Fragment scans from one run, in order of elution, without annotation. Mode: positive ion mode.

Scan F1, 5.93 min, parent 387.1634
136.9217 : 100
138.9188 : 6
154.9324 : 29
172.9423 : 14
305.1102 : 22
306.1117 : 4
323.1228 : 17
341.1307 : 10
359.1431 : 4

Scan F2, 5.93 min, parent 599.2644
142.9392 : 19
311.1269 : 100
312.1311 : 16
313.1253 : 10
596.3459 : 4
596.8472 : 3
599.2609 : 5

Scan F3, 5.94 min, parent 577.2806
142.9383 : 20
311.1263 : 100
312.1301 : 13
313.1235 : 5
509.0712 : 3

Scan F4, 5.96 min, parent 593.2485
142.9392 : 16
311.1262 : 100
312.1290 : 16
386.8624 : 4

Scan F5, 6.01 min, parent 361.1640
91.0543 : 3
98.0061 : 46
117.0701 : 6
120.0812 : 4
140.0529 : 100
141.0559 : 9
142.0489 : 5
171.0952 : 18
197.0744 : 37
198.0770 : 4
250.1595 : 22
251.1627 : 4
268.1492 : 10

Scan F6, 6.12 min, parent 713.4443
713.3056 : 1
713.4448 : 100

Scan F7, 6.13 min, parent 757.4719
133.0852 : 1
757.4698 : 100

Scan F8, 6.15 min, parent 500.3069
89.0617 : 6
133.0883 : 9
144.0798 : 2
147.0830 : 4
177.1156 : 3
305.1634 : 3
349.1916 : 5
393.2178 : 5
437.2455 : 6
481.2712 : 6
495.2647 : 5
497.2967 : 4
497.7954 : 3
500.3053 : 100

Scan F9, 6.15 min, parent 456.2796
89.0612 : 10
133.0880 : 11
147.0827 : 13
191.1113 : 5
261.1355 : 8
305.1636 : 8
349.1898 : 6
393.2175 : 10
421.2288 : 7
437.2460 : 7
451.2410 : 8
453.2679 : 9
453.7699 : 5
456.2776 : 100

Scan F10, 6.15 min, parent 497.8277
89.0612 : 74
124.0827 : 14
133.0882 : 100
144.0798 : 24
147.0834 : 51
177.1159 : 39
191.1117 : 20
305.1632 : 29
349.1899 : 33
393.2173 : 42
437.2431 : 58
451.2416 : 22
481.2715 : 46
495.2652 : 33

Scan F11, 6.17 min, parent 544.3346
89.0615 : 9
133.0887 : 9
144.0789 : 3
147.0832 : 3
177.1164 : 5
349.1895 : 2
393.2173 : 3
437.2431 : 4
481.2720 : 4
525.2985 : 5
539.2933 : 3
541.3204 : 3
541.8267 : 2
544.3322 : 100

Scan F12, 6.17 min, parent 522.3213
89.0614 : 6
133.0882 : 9
147.0830 : 3
166.0937 : 2
177.1154 : 3
349.1904 : 3
393.2182 : 4
437.2452 : 4
481.2728 : 6
482.2742 : 2
495.2695 : 3
519.3107 : 3
519.8104 : 3
522.3187 : 100

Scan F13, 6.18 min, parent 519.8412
89.0616 : 67
133.0881 : 100
144.0802 : 19
147.0831 : 34
177.1156 : 48
191.1112 : 16
305.1634 : 15
349.1888 : 25
393.2191 : 34
437.2441 : 45
451.2392 : 17
481.2707 : 49
495.2659 : 29
517.3073 : 17

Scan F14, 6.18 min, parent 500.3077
87.0449 : 3
89.0618 : 10
133.0884 : 10
177.1165 : 7
305.1622 : 4
349.1898 : 5
393.2178 : 4
437.2434 : 8
481.2733 : 8
482.2777 : 3
495.2658 : 4
497.2949 : 3
497.8017 : 3
500.3050 : 100

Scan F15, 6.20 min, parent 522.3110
133.0870 : 8
144.0772 : 4
147.0802 : 3
177.1113 : 5
184.0759 : 4
221.1363 : 3
316.1843 : 4
393.2129 : 3
437.2347 : 6
451.2331 : 3
481.2624 : 6
495.2596 : 5
519.2987 : 4
522.3075 : 100

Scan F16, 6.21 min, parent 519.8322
89.0592 : 94
102.0679 : 32
133.0872 : 100
144.0782 : 32
147.0827 : 35
166.0876 : 32
177.1117 : 78
184.0735 : 91
261.1324 : 39
349.1818 : 34
437.2314 : 85
481.2650 : 74
482.2676 : 43
495.2533 : 47

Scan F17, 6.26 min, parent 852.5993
272.2227 : 4
310.1700 : 19
316.1867 : 56
328.1808 : 16
399.2175 : 9
493.4057 : 4
537.3945 : 6
581.3842 : 100
582.3870 : 34
583.3887 : 6

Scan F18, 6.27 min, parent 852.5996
272.2227 : 3
310.1697 : 20
316.1864 : 90
328.1804 : 16
399.2178 : 9
493.4068 : 3
537.3951 : 7
581.3837 : 100
582.3875 : 34
583.3907 : 7
757.4711 : 5

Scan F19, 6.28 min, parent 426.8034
90.0548 : 44
223.1377 : 18
241.1490 : 14
266.1800 : 96
267.1840 : 13
272.2221 : 9
284.1902 : 80
285.1931 : 12
302.2017 : 34
310.1691 : 100
311.1722 : 22
328.1799 : 71
329.1815 : 10
399.2184 : 13

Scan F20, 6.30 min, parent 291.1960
112.0368 : 10
128.0015 : 14
142.9899 : 8
217.0464 : 10
223.1373 : 26
225.1521 : 11
241.1441 : 15
243.1598 : 8
254.2122 : 10
259.1579 : 11
266.1793 : 100
267.1859 : 14
284.1899 : 55
285.1937 : 8

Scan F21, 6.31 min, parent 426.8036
90.0550 : 45
223.1355 : 22
241.1475 : 22
259.1595 : 12
266.1802 : 98
267.1806 : 17
272.2222 : 11
284.1905 : 96
285.1941 : 15
302.1999 : 37
310.1695 : 100
311.1716 : 17
328.1786 : 76
329.1806 : 10

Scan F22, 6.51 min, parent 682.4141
679.4302 : 12
680.4151 : 4
682.4107 : 100

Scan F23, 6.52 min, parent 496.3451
86.0965 : 5
104.1085 : 26
105.1105 : 6
124.9995 : 4
166.0643 : 3
184.0751 : 100
185.0778 : 9
258.1134 : 4
313.2795 : 7
478.3296 : 5
493.3130 : 12
494.3227 : 9
496.3464 : 16

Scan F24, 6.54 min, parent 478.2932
89.0618 : 5
121.0673 : 9
133.0891 : 7
147.0839 : 4
165.0947 : 3
177.1145 : 3
233.1960 : 6
277.2230 : 4
407.2126 : 4
451.2398 : 4
475.2841 : 8
475.7870 : 8
476.2882 : 2
478.2927 : 100

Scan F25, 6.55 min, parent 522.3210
89.0616 : 4
121.0676 : 5
133.0889 : 6
147.0843 : 2
177.1162 : 3
233.1953 : 6
277.2220 : 3
407.2137 : 4
451.2419 : 3
495.2657 : 2
519.3124 : 6
519.8134 : 5
520.3154 : 2
522.3198 : 100

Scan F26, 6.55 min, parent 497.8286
89.0616 : 60
121.0674 : 100
133.0890 : 85
144.0802 : 14
147.0838 : 30
165.0945 : 36
177.1159 : 39
233.1950 : 71
277.2223 : 39
363.1860 : 24
407.2132 : 39
451.2389 : 32
495.2667 : 27
495.3307 : 29

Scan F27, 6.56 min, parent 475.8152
89.0620 : 48
93.0717 : 16
102.0699 : 11
121.0673 : 100
133.0889 : 62
147.0837 : 25
149.0998 : 11
165.0941 : 28
177.1162 : 24
233.1953 : 56
277.2209 : 26
363.1855 : 16
407.2135 : 21
451.2399 : 26

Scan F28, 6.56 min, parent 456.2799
89.0617 : 35
93.0720 : 11
102.0697 : 9
121.0673 : 86
122.0708 : 10
133.0886 : 32
147.0842 : 17
165.0945 : 16
177.1162 : 11
233.1950 : 25
453.2708 : 59
453.7722 : 48
454.2735 : 13
456.2786 : 100

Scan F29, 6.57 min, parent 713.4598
713.4604 : 100
713.8156 : 1

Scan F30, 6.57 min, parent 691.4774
89.0618 : 42
121.0674 : 24
133.0889 : 82
147.0839 : 22
149.0993 : 10
165.0946 : 27
177.1162 : 33
209.1220 : 10
233.1954 : 84
234.1989 : 16
259.2115 : 10
277.2224 : 100
278.2261 : 20
321.2496 : 10

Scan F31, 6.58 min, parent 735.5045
89.0618 : 46
121.0675 : 21
133.0888 : 91
147.0838 : 21
149.0993 : 11
165.0947 : 26
175.1006 : 10
177.1162 : 36
233.1953 : 81
234.1986 : 14
259.2113 : 11
277.2224 : 100
278.2258 : 22
321.2492 : 11

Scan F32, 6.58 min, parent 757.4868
757.4871 : 100

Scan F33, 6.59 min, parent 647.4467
87.0458 : 8
89.0614 : 51
121.0668 : 34
133.0881 : 79
147.0829 : 28
149.0985 : 13
165.0937 : 32
177.1155 : 27
209.1208 : 10
233.1940 : 100
234.1974 : 18
259.2101 : 9
277.2209 : 100
278.2241 : 21

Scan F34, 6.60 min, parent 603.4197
89.0613 : 45
121.0668 : 39
133.0881 : 71
147.0829 : 29
149.0985 : 12
165.0939 : 36
177.1156 : 23
209.1208 : 11
233.1941 : 100
234.1971 : 18
259.2101 : 7
277.2210 : 94
278.2243 : 19
321.2482 : 6

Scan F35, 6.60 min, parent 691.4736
89.0613 : 45
121.0669 : 26
133.0881 : 84
147.0829 : 24
149.0987 : 11
165.0937 : 27
177.1155 : 33
209.1205 : 9
233.1940 : 88
234.1974 : 16
259.2098 : 10
277.2209 : 100
278.2245 : 20
321.2475 : 10

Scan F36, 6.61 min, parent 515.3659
89.0614 : 40
121.0668 : 63
122.0701 : 6
133.0881 : 45
147.0829 : 31
149.0985 : 10
163.1143 : 7
165.0937 : 41
177.1165 : 13
209.1207 : 12
233.1941 : 100
234.1973 : 19
277.2209 : 62
278.2240 : 14

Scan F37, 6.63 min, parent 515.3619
89.0606 : 42
121.0657 : 63
133.0868 : 46
147.0818 : 30
149.0975 : 11
165.0924 : 43
166.0961 : 6
177.1148 : 14
209.1192 : 12
233.1920 : 100
234.1955 : 18
277.2185 : 66
278.2220 : 13
403.2353 : 7

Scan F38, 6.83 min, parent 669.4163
622.0370 : 3
640.0453 : 3
669.4190 : 100

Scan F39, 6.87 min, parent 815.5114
153.0894 : 2
815.5137 : 100

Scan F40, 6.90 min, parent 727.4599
133.0842 : 1
727.4615 : 100

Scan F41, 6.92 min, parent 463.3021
243.1274 : 1
337.1639 : 1
460.2724 : 1
460.7609 : 1
463.3041 : 100

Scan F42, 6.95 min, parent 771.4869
291.2294 : 1
771.4863 : 100

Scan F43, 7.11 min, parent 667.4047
277.2222 : 1
667.4026 : 100

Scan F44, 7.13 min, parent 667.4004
89.0598 : 2
133.0865 : 2
664.4651 : 3
667.4036 : 100

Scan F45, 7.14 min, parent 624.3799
477.9898 : 4
540.0060 : 12
558.0173 : 4
622.0289 : 100

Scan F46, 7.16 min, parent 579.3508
576.3510 : 1
579.3497 : 100

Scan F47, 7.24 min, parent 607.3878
89.0589 : 6
133.0847 : 4
144.0771 : 3
166.0910 : 7
177.1132 : 4
188.1035 : 4
305.2484 : 2
343.2219 : 2
563.8552 : 4
607.3841 : 100

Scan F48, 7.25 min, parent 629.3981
89.0590 : 8
128.9531 : 4
133.0858 : 7
144.0764 : 4
177.1143 : 9
343.2219 : 4
585.8707 : 5
626.3925 : 7
629.3970 : 100

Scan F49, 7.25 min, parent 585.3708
89.0625 : 5
124.0795 : 2
133.0852 : 6
144.0759 : 5
166.0906 : 2
177.1118 : 2
343.2279 : 2
558.0204 : 4
561.3374 : 2
582.3657 : 4
583.3178 : 3
585.3711 : 100

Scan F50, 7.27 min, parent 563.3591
124.0810 : 2
133.0850 : 3
144.0789 : 3
177.1101 : 2
563.3561 : 100

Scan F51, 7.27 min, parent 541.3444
89.0594 : 7
128.9521 : 2
133.0868 : 5
166.0906 : 2
177.1115 : 4
188.1018 : 3
210.1180 : 2
265.1650 : 2
538.3464 : 3
538.8369 : 2
541.3450 : 100

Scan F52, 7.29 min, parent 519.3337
89.0605 : 5
133.0870 : 11
144.0766 : 7
177.1107 : 4
516.3276 : 5
519.3319 : 100

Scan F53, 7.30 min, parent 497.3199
89.0605 : 9
133.0852 : 8
144.0784 : 6
166.0918 : 3
210.1184 : 3
494.3193 : 5
495.3087 : 3
497.3210 : 100

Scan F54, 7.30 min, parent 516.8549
89.0610 : 96
133.0881 : 100
177.1130 : 96

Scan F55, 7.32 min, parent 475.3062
133.0880 : 6
144.0772 : 8
177.0546 : 7
177.1126 : 6
475.3058 : 100

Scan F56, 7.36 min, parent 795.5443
795.4066 : 3
795.5460 : 100

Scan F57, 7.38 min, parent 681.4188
681.4194 : 100

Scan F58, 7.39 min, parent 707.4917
128.9543 : 4
707.4902 : 100

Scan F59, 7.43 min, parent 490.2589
431.2803 : 4
487.3614 : 39
488.3644 : 26
490.2617 : 100

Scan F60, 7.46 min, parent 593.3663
128.9539 : 4
593.3660 : 100

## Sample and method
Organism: Homo sapiens
Acquired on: maXis
Preparation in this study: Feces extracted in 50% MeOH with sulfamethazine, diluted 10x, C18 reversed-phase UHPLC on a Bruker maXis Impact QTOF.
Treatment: with buffer
Extract: 50% methanol
Method: C18 RP-UHPLC, Bruker maXis Impact
Clinical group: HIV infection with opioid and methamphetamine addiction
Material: feces
Data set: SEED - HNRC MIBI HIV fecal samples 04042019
